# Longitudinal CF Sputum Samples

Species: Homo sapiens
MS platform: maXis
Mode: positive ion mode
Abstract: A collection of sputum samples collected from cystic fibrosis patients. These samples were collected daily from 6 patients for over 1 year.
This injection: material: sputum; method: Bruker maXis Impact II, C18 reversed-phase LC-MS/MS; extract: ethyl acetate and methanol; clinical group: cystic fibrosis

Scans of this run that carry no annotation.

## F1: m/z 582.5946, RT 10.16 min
538.5257;4%
537.5266;7%
528.3353;4%
368.3474;24%
311.2865;6%
309.1397;4%
299.3080;30%
283.2761;9%
282.2780;100%
281.2919;22%
267.0786;5%
184.0968;4%
181.0802;5%
181.0669;5%
115.0741;4%
107.0847;4%

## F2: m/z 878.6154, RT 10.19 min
861.6093;8%
860.6153;9%
698.5695;17%
693.6050;7%
537.5112;20%
536.5051;28%
521.5201;7%
518.4932;22%
506.4922;10%
361.2916;6%
305.9764;16%
283.9981;7%
282.2787;8%
272.2530;10%
265.2763;15%
264.2683;36%
185.0781;9%
184.0727;100%

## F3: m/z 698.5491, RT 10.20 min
639.4606;7%
638.4489;8%
518.4907;14%
515.4588;12%
514.4567;18%
500.4848;8%
438.2957;7%
364.2652;12%
339.2878;72%
337.2731;26%
280.2664;14%
279.2664;9%
266.2855;9%
262.2523;100%
250.2535;13%
149.1331;7%
97.0632;8%
95.0858;8%

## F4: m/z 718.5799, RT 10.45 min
578.5330;4%
577.5214;15%
557.5272;4%
556.5276;25%
539.5170;12%
538.5213;42%
520.5066;5%
339.2890;17%
300.2870;10%
282.2757;13%
265.2512;5%
264.2709;6%
184.0728;100%

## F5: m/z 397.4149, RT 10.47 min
397.4160;54%
377.3006;5%
376.3132;5%
318.1298;7%
295.1693;6%
274.9875;6%
265.1795;6%
257.2564;7%
229.2272;6%
219.2022;9%
187.2225;8%
186.2226;100%
158.1877;10%
151.1086;6%
147.1141;11%
113.0238;5%
107.0816;7%
95.0847;8%

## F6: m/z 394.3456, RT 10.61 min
394.3474;100%
375.1756;6%
323.2575;5%
305.1929;6%
305.1041;7%
271.1619;5%
261.1039;9%
241.2760;5%
158.0770;7%
135.0982;9%
134.0956;20%
113.0984;5%
111.0817;6%

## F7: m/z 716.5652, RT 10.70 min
714.4464;9%
699.5480;11%
579.5305;12%
578.5203;12%
577.5170;49%
536.5014;16%
520.5049;10%
519.4942;22%
518.4868;20%
506.4934;10%
378.2688;11%
339.2892;34%
337.2824;10%
282.2767;26%
264.2711;63%
252.2728;13%
184.0730;100%
107.0836;9%

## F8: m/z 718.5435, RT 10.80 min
601.5110;4%
578.5138;11%
577.5115;25%
378.2870;4%
340.2969;5%
339.2855;22%
280.2957;6%
239.2388;5%
184.0719;100%
121.1021;8%

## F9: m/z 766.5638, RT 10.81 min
766.5579;16%
709.5242;10%
707.4990;8%
629.5421;8%
628.5416;7%
627.5214;16%
603.5205;9%
583.5001;9%
577.5139;18%
575.5015;10%
267.2628;7%
232.1276;7%
186.0674;7%
185.0796;12%
184.0750;100%
177.0026;8%
157.0841;9%
123.0795;11%

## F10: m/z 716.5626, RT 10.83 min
655.5574;7%
578.5295;22%
577.5704;12%
577.5189;52%
572.4982;10%
348.2488;7%
340.2925;16%
339.2903;37%
337.2704;7%
305.2774;8%
249.1016;8%
220.1458;9%
197.1129;7%
184.0730;100%
177.1624;9%
177.1104;7%
137.1323;8%
121.1049;9%

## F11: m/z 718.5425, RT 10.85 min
578.5186;10%
577.5176;28%
378.2372;5%
363.0928;4%
339.2887;9%
293.2830;6%
265.2473;8%
264.2641;4%
185.0759;9%
184.0720;100%
155.0131;5%
139.1477;4%
109.0990;7%
95.0823;5%

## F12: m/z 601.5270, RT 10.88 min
601.5281;100%
599.4973;7%
557.5168;5%
527.1935;5%
475.3853;5%
445.3239;5%
395.3014;7%
323.1411;5%
277.1697;5%
255.1609;6%
214.1181;6%
181.0836;5%
149.0532;5%
141.0870;7%
137.0609;9%
136.0724;5%

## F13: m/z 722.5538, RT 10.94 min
722.5522;100%
720.5958;1%
682.4835;1%
681.4833;3%
679.4612;1%
578.5185;1%
561.5159;1%
542.4948;1%
441.2377;1%
417.2408;1%
361.2778;1%
339.2845;1%
279.2693;1%
185.0764;2%
184.0729;10%
164.0087;1%
115.9599;1%
104.1084;1%

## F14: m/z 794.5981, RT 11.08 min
794.5912;7%
792.5995;5%
791.5389;6%
735.5146;8%
734.5063;7%
733.5044;7%
611.5297;4%
605.5403;5%
601.5186;7%
589.5521;7%
392.2375;4%
339.2904;6%
323.8904;4%
305.9729;8%
265.2483;7%
195.0000;14%
184.0727;100%
146.9777;8%

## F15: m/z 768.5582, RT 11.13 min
768.5620;11%
766.5375;11%
724.5098;6%
723.5031;7%
709.5156;12%
707.4791;6%
631.5779;5%
629.5474;7%
628.5443;7%
627.5374;13%
625.5084;7%
195.0018;12%
184.0729;100%
164.0060;10%
146.9794;7%
124.9977;6%
123.1647;5%
120.9648;8%

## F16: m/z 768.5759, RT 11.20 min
768.5771;15%
766.5453;13%
725.5124;6%
710.5050;7%
709.5082;5%
697.5316;6%
638.4528;4%
627.5293;4%
625.5123;5%
509.3825;4%
341.3002;5%
184.0727;100%
164.0136;5%
124.9974;6%
101.0695;4%

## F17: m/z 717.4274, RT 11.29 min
717.4292;23%
577.5183;17%
499.2933;6%
498.2824;25%
497.2795;100%
442.2159;6%
441.2108;10%
378.2745;13%
340.2905;8%
339.2883;14%
293.2799;5%
264.2682;6%
244.1619;7%
184.1009;11%
184.0737;29%
123.0400;6%
110.0961;6%
109.1028;6%

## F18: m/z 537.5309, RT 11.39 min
299.3012;4%
282.2796;36%
281.3017;7%
280.2606;23%
263.2527;25%
262.2526;100%
250.2497;14%
123.0792;5%

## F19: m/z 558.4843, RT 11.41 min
558.4859;100%
555.2417;4%
534.9246;2%
502.4605;3%
483.2768;3%
473.4519;2%
402.1792;4%
401.3019;2%
355.0689;3%
345.1671;3%
227.0406;3%
222.1208;3%
210.0862;2%
193.0850;3%
137.0580;5%
123.0687;4%
119.9607;3%
81.0674;3%

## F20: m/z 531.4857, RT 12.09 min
531.4865;100%
529.3045;6%
475.3055;7%
457.3899;7%
375.3229;9%
355.1701;8%
340.1739;6%
330.1628;7%
299.1901;7%
281.0971;6%
253.1494;11%
190.0939;6%
173.0533;6%
140.8996;6%
140.1487;10%
132.1025;7%
117.9559;8%
115.9605;8%

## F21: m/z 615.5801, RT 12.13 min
615.5829;100%
613.4846;6%
569.9854;6%
546.4908;8%
419.3057;8%
369.1801;7%
335.1751;7%
334.2585;6%
313.2006;8%
312.1620;6%
266.1058;8%
253.2756;6%
253.1768;7%
225.1118;6%
197.0729;9%
144.1121;8%
125.0716;9%
109.1007;7%

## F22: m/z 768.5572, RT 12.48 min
768.5579;25%
766.5441;23%
765.5784;8%
726.5145;9%
725.5089;22%
707.5045;10%
645.5394;10%
627.5296;22%
626.5137;8%
605.5479;13%
603.5342;11%
563.5363;7%
362.2625;7%
236.1335;8%
194.9989;22%
184.0731;100%
164.0073;56%
120.9638;17%

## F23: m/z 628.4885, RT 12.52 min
562.5036;15%
561.5015;27%
561.4551;4%
560.4986;100%
449.2122;4%
355.0758;6%
333.2894;7%
329.1479;4%
296.1467;4%
283.1639;4%
139.0706;4%

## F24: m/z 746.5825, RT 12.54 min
744.9691;7%
744.5856;8%
743.3789;13%
707.4910;8%
607.5405;9%
606.5511;74%
605.5527;83%
603.5607;7%
465.2124;7%
429.2391;8%
379.1324;7%
313.1689;7%
265.2528;8%
195.0057;8%
185.0790;8%
184.0705;100%
145.9898;9%
121.0585;8%

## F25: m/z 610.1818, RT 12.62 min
489.0493;10%
418.9912;21%
415.0309;15%
374.0815;11%
373.0790;18%
357.0642;11%
356.0670;26%
355.0706;100%
344.9765;11%
303.0208;16%
299.0624;38%
287.0048;13%
285.0099;28%
281.0515;13%
267.0033;16%
239.0949;37%
221.0839;14%
167.0534;31%

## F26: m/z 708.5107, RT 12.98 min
706.5752;8%
666.4731;8%
665.4543;12%
664.4570;17%
663.4451;55%
645.6105;8%
639.4941;16%
608.3961;45%
607.3886;100%
552.3248;30%
551.4453;6%
551.3278;70%
496.2717;16%
495.2687;61%
479.2825;7%
439.1955;9%
263.1540;8%
184.0872;12%

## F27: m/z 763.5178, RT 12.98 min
761.5602;10%
760.5091;15%
707.4806;6%
626.5089;6%
619.6134;9%
603.5200;12%
583.4905;7%
561.4967;7%
495.2656;5%
441.2462;7%
341.1906;8%
340.2923;6%
267.2718;9%
185.0742;13%
184.0714;100%
164.0098;21%
120.9647;9%
101.0699;87%

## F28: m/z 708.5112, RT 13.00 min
708.5204;6%
665.4612;11%
664.4605;26%
663.4496;73%
609.4074;6%
608.3948;38%
607.3913;100%
553.3281;10%
552.3315;24%
551.3278;73%
497.2710;5%
496.2691;20%
495.2649;54%
439.2063;11%

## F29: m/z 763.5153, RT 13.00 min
761.5861;6%
760.5850;5%
688.4703;6%
685.4392;5%
595.3958;6%
547.3749;5%
451.2201;7%
385.1891;7%
322.3459;5%
303.1942;7%
185.0818;6%
184.0744;76%
183.9088;5%
164.0063;6%
102.1229;6%
101.1036;5%
101.0702;100%
100.1213;5%

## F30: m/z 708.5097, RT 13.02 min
665.4562;12%
664.4524;34%
663.4526;71%
609.3964;8%
608.3918;33%
607.3899;100%
553.3331;6%
552.3307;37%
551.3271;87%
497.2737;5%
496.2666;18%
495.2652;64%
439.2050;8%

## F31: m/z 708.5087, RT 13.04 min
665.4550;13%
664.4548;36%
663.4507;90%
609.3948;10%
608.3932;46%
607.3886;100%
553.3335;11%
552.3300;35%
551.3264;88%
496.2668;20%
495.2657;59%
439.2013;6%

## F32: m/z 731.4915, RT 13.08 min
688.4448;24%
687.4406;100%
686.4421;60%
607.3865;22%
591.5882;11%
393.2990;12%
340.2886;13%
339.2873;37%
338.2711;16%
337.2973;20%
337.2697;45%
307.2936;15%
195.0994;19%
185.0713;9%
184.0730;85%
177.1580;10%
129.0868;9%
97.0979;9%

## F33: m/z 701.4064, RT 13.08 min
701.4059;6%
686.4437;33%
685.4294;82%
645.5324;6%
517.4670;5%
502.3124;7%
475.4649;6%
369.3464;6%
339.2878;55%
313.2657;7%
209.0686;6%
195.1100;5%
186.0854;5%
185.0776;13%
184.0703;100%
162.0647;7%
136.1231;6%
123.1503;8%

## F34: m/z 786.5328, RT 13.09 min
663.4500;7%
551.3285;6%
185.0755;9%
184.0728;100%
146.9843;5%
125.0803;28%
124.0859;48%
123.0888;10%
122.0970;4%

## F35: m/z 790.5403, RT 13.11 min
790.5361;17%
788.6332;5%
735.5176;6%
733.5234;5%
607.3865;8%
605.5504;7%
495.2616;4%
185.0747;7%
184.0742;100%
129.1003;4%
126.0804;4%
125.0834;16%
124.0860;31%

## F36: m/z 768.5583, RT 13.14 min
768.5613;41%
766.5316;16%
726.5139;18%
725.5105;20%
723.5021;14%
710.5195;17%
709.5105;21%
629.5510;11%
627.5311;40%
606.5528;13%
605.5492;16%
577.5174;11%
563.5444;11%
195.0024;10%
184.0737;100%
164.0074;34%
120.9637;19%
101.0705;29%

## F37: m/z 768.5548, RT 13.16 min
768.5574;50%
766.5612;15%
726.5157;8%
725.5082;25%
710.5200;16%
709.5101;33%
629.5434;12%
627.5262;19%
605.5522;28%
603.5347;8%
563.5433;13%
195.0039;14%
185.0794;8%
184.0731;100%
164.9914;8%
164.0076;61%
146.9801;23%
120.9657;21%

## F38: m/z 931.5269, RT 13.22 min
931.5316;100%
929.5193;6%
928.7134;3%
815.3817;3%
798.5459;4%
795.6055;4%
794.5862;4%
791.5289;5%
723.5419;3%
654.5568;4%
627.5154;5%
603.5351;3%
590.8167;4%
306.0006;4%
305.0007;7%
286.9895;37%
283.0145;16%
184.0782;4%

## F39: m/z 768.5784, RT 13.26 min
710.5082;4%
709.5183;12%
628.5346;4%
226.9511;7%
194.9987;6%
184.0730;100%
164.0060;11%

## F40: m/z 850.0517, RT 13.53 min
845.4375;10%
808.9954;13%
808.9427;9%
807.9996;100%
718.7397;10%
696.3721;9%
664.9719;9%
662.6151;11%
661.6276;9%
655.3361;10%
523.6359;9%
521.2517;10%
343.1733;10%
327.9987;10%
246.8575;12%
197.1327;9%
157.1279;9%
145.0546;9%

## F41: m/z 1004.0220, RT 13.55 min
947.6799;8%
944.9895;30%
943.9877;100%
921.9883;13%
920.8192;10%
908.1421;10%
885.1425;6%
884.7500;8%
882.0495;9%
880.0507;7%
844.7565;12%
841.7712;6%
800.5565;9%
656.8779;9%
639.6408;8%
604.0995;7%
505.8262;8%
308.8916;7%

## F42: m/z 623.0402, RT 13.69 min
571.8030;37%
540.0029;100%
531.4207;35%
526.9222;35%
513.7852;36%
500.7980;37%
499.1140;26%
455.9878;29%
452.7444;43%
426.3286;40%
424.8400;26%
375.3066;48%
365.8295;32%
342.1789;29%
289.9510;38%
187.0759;37%
186.9417;38%
161.0036;27%
